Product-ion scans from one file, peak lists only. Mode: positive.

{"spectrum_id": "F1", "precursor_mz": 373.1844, "data": [[373.1836, 999], [59.0608, 243], [287.1465, 118], [130.0585, 118], [131.0857, 102], [255.1777, 98], [121.1013, 91], [87.0440, 77], [261.0809, 71], [141.0699, 71]]}

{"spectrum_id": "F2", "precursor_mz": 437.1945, "data": [[437.1938, 999], [303.1197, 49], [228.0691, 15]]}

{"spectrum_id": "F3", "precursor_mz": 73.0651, "data": [[73.0647, 999], [56.0494, 525], [55.0543, 150], [58.0552, 90], [55.2480, 71], [67.0542, 55], [54.0330, 28]]}

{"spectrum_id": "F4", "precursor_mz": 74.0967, "data": [[74.0965, 999], [57.0693, 8]]}

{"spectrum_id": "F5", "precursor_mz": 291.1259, "data": [[291.1277, 999], [137.0957, 158], [273.1689, 118], [274.0992, 112], [105.0446, 104], [208.1347, 103], [135.0570, 78]]}

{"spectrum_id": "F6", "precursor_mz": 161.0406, "data": [[161.0400, 999], [138.9923, 205], [72.0805, 163], [119.0870, 161]]}

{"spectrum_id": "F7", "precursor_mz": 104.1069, "data": [[104.1070, 999], [60.0806, 39]]}

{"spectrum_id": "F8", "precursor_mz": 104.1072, "data": [[104.1070, 999], [60.0806, 47]]}

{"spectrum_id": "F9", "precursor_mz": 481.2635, "data": [[481.2620, 999], [421.0439, 63]]}

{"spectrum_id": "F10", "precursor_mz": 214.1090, "data": [[214.1087, 999], [73.0287, 142], [199.1108, 77], [59.0602, 70], [89.9063, 69], [94.0732, 67]]}

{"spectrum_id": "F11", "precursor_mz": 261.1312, "data": [[261.1308, 999], [229.0975, 16], [165.0905, 7]]}

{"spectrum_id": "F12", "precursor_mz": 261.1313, "data": [[261.1306, 999], [173.0957, 34]]}

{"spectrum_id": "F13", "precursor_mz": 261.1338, "data": [[261.1305, 999], [129.0544, 14], [133.0864, 10], [244.1546, 10], [135.1173, 8], [83.0854, 8], [121.1008, 7], [55.0541, 7], [87.0441, 5]]}

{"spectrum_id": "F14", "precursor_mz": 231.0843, "data": [[231.0840, 999], [131.0851, 55], [185.0963, 52], [203.0628, 40], [81.0691, 38]]}

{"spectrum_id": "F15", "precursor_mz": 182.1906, "data": [[182.1904, 999], [100.1121, 80]]}

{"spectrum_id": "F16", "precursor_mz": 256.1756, "data": [[167.0854, 999], [165.0705, 410], [152.0622, 369], [228.2688, 82]]}

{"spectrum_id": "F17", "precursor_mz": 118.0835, "data": [[118.0838, 999], [72.0777, 644]]}

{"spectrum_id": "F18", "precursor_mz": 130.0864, "data": [[84.0806, 999], [130.0862, 990]]}
